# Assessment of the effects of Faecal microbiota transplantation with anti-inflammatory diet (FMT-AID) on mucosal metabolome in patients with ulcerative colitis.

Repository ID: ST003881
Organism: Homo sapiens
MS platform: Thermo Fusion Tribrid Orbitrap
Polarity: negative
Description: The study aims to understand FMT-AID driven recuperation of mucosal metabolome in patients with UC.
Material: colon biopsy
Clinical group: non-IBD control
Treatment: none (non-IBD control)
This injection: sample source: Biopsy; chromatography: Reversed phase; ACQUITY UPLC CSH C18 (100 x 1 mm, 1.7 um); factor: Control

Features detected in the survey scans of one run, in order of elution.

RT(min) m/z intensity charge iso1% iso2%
1.92 226.8240 5.8e4 - - -
1.92 229.8743 5.8e4 - - -
1.92 258.8193 5.0e4 - - -
1.92 275.8801 4.8e4 - - -
1.92 228.8461 4.5e4 - - -
1.92 232.8587 3.9e4 - - -
1.92 261.8134 3.9e4 - - -
1.92 121.9045 3.7e4 - - -
1.92 242.8876 3.5e4 - - -
1.92 252.9004 3.3e4 - - -
1.92 284.0158 2.8e4 - - -
1.92 234.8557 2.8e4 - - -
1.92 315.8337 2.7e4 - - -
1.92 247.9944 2.4e4 - - -
1.92 141.8680 2.2e4 - - -
1.92 231.8715 2.2e4 - - -
1.92 195.9038 2.2e4 - - -
1.92 164.8968 1.9e4 - - -
1.92 254.8975 1.9e4 - - -
1.92 262.9291 1.8e4 - - -
1.95 288.8773 2.6e5 - - -
1.95 290.8742 2.2e5 - - -
1.95 208.9848 1.4e5 - - -
1.95 189.8581 1.0e5 - - -
1.95 196.0227 7.7e4 - - -
1.95 292.8712 7.4e4 - - -
1.95 243.8994 5.4e4 - - -
1.95 151.0293 5.4e4 - - -
1.95 224.9214 5.0e4 - - -
1.95 213.0129 4.4e4 - - -
1.95 267.0254 4.1e4 - - -
1.95 278.8288 3.7e4 - - -
1.95 151.0218 3.6e4 - - -
1.95 210.9817 3.4e4 - - -
1.95 187.0028 3.1e4 - - -
1.95 216.8804 3.0e4 - - -
1.95 197.8897 2.8e4 - - -
1.95 272.9581 2.6e4 - - -
1.95 179.9094 2.5e4 - - -
1.95 297.9188 1.8e4 - - -
1.95 237.8978 1.6e4 - - -
1.95 277.8769 1.6e4 - - -
1.98 219.0136 2.0e5 - - -
1.98 236.0039 1.9e5 - - -
1.98 249.0032 1.4e5 - - -
1.98 152.0230 1.1e5 - - -
1.98 250.9516 1.0e5 - - -
1.98 296.9567 5.4e4 - - -
1.98 270.9853 5.3e4 - - -
1.98 108.0203 4.7e4 - - -
1.98 370.9948 4.0e4 - - -
1.98 159.9652 3.6e4 - - -
1.98 290.9446 3.5e4 - - -
1.98 298.9572 3.5e4 - - -
1.98 238.0255 3.3e4 - - -
1.98 227.9605 2.9e4 - - -
1.98 241.8837 2.2e4 - - -
2.01 403.9046 2.5e5 - - -
2.01 405.9016 2.2e5 1 9 27
2.01 367.9278 2.2e5 - - -
2.01 248.0542 2.2e5 - - -
2.01 369.9248 1.2e5 - - -
2.01 181.9471 1.1e5 - - -
2.01 118.9268 1.1e5 - - -
2.01 159.9390 7.9e4 - - -
2.01 247.0936 6.3e4 - - -
2.01 134.8648 6.2e4 - - -
2.01 151.0297 5.0e4 - - -
2.01 300.0261 4.2e4 - - -
2.01 325.9972 3.7e4 - - -
2.01 235.9193 3.5e4 - - -
2.01 161.9355 3.2e4 - - -
2.01 98.0246 2.9e4 - - -
2.01 204.9424 2.7e4 - - -
2.01 209.9191 2.6e4 - - -
2.01 236.8867 2.5e4 - - -
2.01 299.1354 2.2e4 - - -
2.01 371.9217 2.1e4 - - -
2.01 401.9092 2.0e4 - - -
2.01 174.9263 1.6e4 - - -
2.01 130.9364 1.6e4 - - -
2.04 372.1055 1.9e5 1 15 -
2.04 322.9890 1.2e5 - - -
2.04 324.9871 1.2e5 - - -
2.04 377.9566 9.7e4 - - -
2.04 443.1081 9.4e4 - - -
2.04 216.9444 4.2e4 - - -
2.04 279.0296 3.8e4 - - -
2.04 236.9785 3.3e4 - - -
2.04 383.1230 3.1e4 - - -
2.04 316.0420 2.7e4 - - -
2.04 425.0059 2.7e4 - - -
2.04 174.9779 2.3e4 - - -
2.07 424.1370 1.2e5 - - -
2.07 289.0585 1.1e5 - - -
2.07 306.0479 1.0e5 - - -
2.07 443.0718 9.9e4 - - -
2.07 306.0496 9.5e4 - - -
2.07 244.0600 8.6e4 - - -
2.07 301.0216 6.9e4 - - -
2.07 185.0068 6.8e4 - - -
2.07 201.9970 6.5e4 - - -
2.07 140.0352 5.0e4 - - -
2.07 384.0822 4.5e4 - - -
2.07 199.9418 4.4e4 - - -
2.07 523.0540 4.2e4 - - -
2.07 261.9423 4.2e4 - - -
2.07 594.1800 3.9e4 - - -
2.07 390.9938 3.6e4 - - -
2.07 118.9326 3.6e4 - - -
2.07 414.0013 3.5e4 - - -
2.07 133.9916 3.5e4 - - -
2.07 280.0363 2.9e4 - - -
2.07 130.9441 2.8e4 - - -
2.07 346.9837 2.6e4 - - -
2.07 243.0507 2.5e4 - - -
2.07 446.1190 2.4e4 - - -
2.07 439.9569 2.3e4 - - -
2.07 473.0829 2.3e4 - - -
2.07 310.0253 1.9e4 - - -
2.07 306.0417 1.7e4 - - -
2.07 355.0556 1.6e4 - - -
2.10 333.0945 2.6e5 1 12 -
2.10 327.0242 2.5e5 1 9 29
2.10 200.0565 1.5e5 - - -
2.10 540.0444 1.3e5 1 21 -
2.10 110.0247 1.2e5 - - -
2.10 325.0447 1.2e5 - - -
2.10 307.0562 1.1e5 - - -
2.10 290.0664 8.8e4 - - -
2.10 269.0590 8.0e4 - - -
2.10 344.9880 7.1e4 - - -
2.10 152.0352 7.0e4 - - -
2.10 111.0087 5.6e4 - - -
2.10 437.9680 4.9e4 - - -
2.10 363.0218 4.8e4 - - -
2.10 275.0527 4.2e4 - - -
2.10 122.0246 4.0e4 - - -
2.10 383.9909 3.9e4 - - -
2.10 495.1186 3.7e4 - - -
2.10 259.0577 3.6e4 - - -
2.10 331.0791 3.4e4 - - -
2.10 359.0043 3.0e4 - - -
2.10 72.2668 3.0e4 - - -
2.10 503.0930 2.7e4 - - -
2.10 487.1329 2.7e4 - - -
2.10 76.5143 2.6e4 - - -
2.10 157.8722 2.4e4 - - -
2.10 325.9852 2.4e4 - - -
2.10 576.0208 2.2e4 - - -
2.10 66.1430 2.1e4 - - -
2.10 67.9611 1.9e4 - - -
2.10 277.0678 1.8e4 - - -
2.10 378.0617 1.8e4 - - -
2.10 359.9778 1.5e4 - - -
2.13 144.9233 2.8e5 - - -
2.13 342.9878 2.4e5 - - -
2.13 357.0559 2.0e5 1 11 -
2.13 341.0310 1.8e5 - - -
2.13 379.0379 1.6e5 1 10 -
2.13 243.0699 1.4e5 - - -
2.13 132.8678 1.3e5 - - -
2.13 289.0778 1.2e5 - - -
2.13 289.0758 1.0e5 - - -
2.13 243.0684 9.9e4 - - -
2.13 306.0688 9.5e4 - - -
2.13 404.9757 8.4e4 - - -
2.13 306.0667 8.1e4 - - -
2.13 455.9731 7.5e4 - - -
2.13 473.0741 6.0e4 - - -
2.13 328.0405 5.9e4 - - -
2.13 82.9539 5.9e4 - - -
2.13 243.0720 5.5e4 - - -
2.13 370.9752 5.1e4 - - -
2.13 409.0274 4.3e4 - - -
2.13 347.0738 4.2e4 - - -
2.13 279.0485 4.1e4 - - -
2.13 410.9752 4.1e4 - - -
2.13 394.9468 3.8e4 - - -
2.13 136.8631 3.6e4 - - -
2.13 379.9536 3.2e4 - - -
2.13 369.0085 3.1e4 - - -
2.13 332.9591 3.0e4 - - -
2.13 396.0278 3.0e4 - - -
2.13 385.9902 2.9e4 - - -
2.13 320.0814 2.8e4 - - -
2.13 317.0628 2.7e4 - - -
2.13 350.0657 2.7e4 - - -
2.13 333.0581 2.5e4 - - -
2.13 347.0269 2.4e4 - - -
2.13 268.0632 2.4e4 - - -
2.13 371.9905 2.2e4 - - -
2.13 289.0831 2.1e4 - - -
2.13 375.0148 2.0e4 - - -
2.13 72.2674 2.0e4 - - -
2.13 303.0186 2.0e4 - - -
2.13 431.0091 1.7e4 - - -
2.13 76.5150 1.7e4 - - -
2.13 287.9419 1.6e4 - - -
2.13 373.0207 1.5e4 - - -
